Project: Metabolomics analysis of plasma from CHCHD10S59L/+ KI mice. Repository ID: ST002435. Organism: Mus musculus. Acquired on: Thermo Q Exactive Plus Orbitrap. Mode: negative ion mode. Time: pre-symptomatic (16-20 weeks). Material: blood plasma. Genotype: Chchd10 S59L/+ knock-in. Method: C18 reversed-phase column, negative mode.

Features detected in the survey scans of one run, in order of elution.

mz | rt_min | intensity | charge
410.036 | 0.85 | 2.8e5 | -
444.963 | 0.85 | 2.8e5 | -
428.988 | 0.85 | 2.2e5 | -
322.064 | 0.85 | 2.1e5 | -
221.030 | 0.85 | 1.9e5 | -
111.008 | 0.85 | 1.8e5 | -
177.040 | 0.85 | 1.1e6 | -
68.994 | 0.85 | 8.4e5 | -
284.099 | 0.85 | 6.9e5 | -
267.084 | 0.85 | 6.8e5 | -
129.018 | 0.85 | 4.9e5 | -
139.984 | 0.85 | 4.7e5 | -
357.975 | 0.85 | 4.4e5 | -
107.034 | 0.85 | 4.3e5 | -
402.064 | 0.85 | 3.3e5 | -
322.914 | 0.85 | 3.0e5 | -
316.983 | 0.85 | 2.4e5 | -
141.018 | 0.85 | 2.1e5 | -
72.008 | 0.85 | 2.1e5 | -
299.099 | 0.85 | 1.7e5 | -
114.030 | 0.86 | 1.2e6 | -
160.061 | 0.86 | 1.1e6 | -
146.064 | 0.86 | 1.0e6 | -
334.039 | 0.86 | 7.1e5 | -
354.152 | 0.86 | 6.9e5 | -
307.085 | 0.86 | 5.3e5 | -
279.027 | 0.86 | 4.3e5 | -
285.082 | 0.86 | 4.1e5 | -
97.003 | 0.86 | 4.1e5 | -
418.000 | 0.86 | 3.7e5 | -
344.983 | 0.86 | 3.6e5 | -
240.998 | 0.86 | 3.6e5 | -
244.963 | 0.86 | 3.5e5 | -
312.131 | 0.86 | 3.3e5 | -
418.038 | 0.86 | 3.1e5 | -
190.072 | 0.86 | 2.9e5 | -
301.009 | 0.86 | 2.8e5 | -
454.975 | 0.86 | 2.6e5 | -
416.143 | 0.86 | 2.4e5 | -
103.039 | 0.86 | 2.4e5 | -
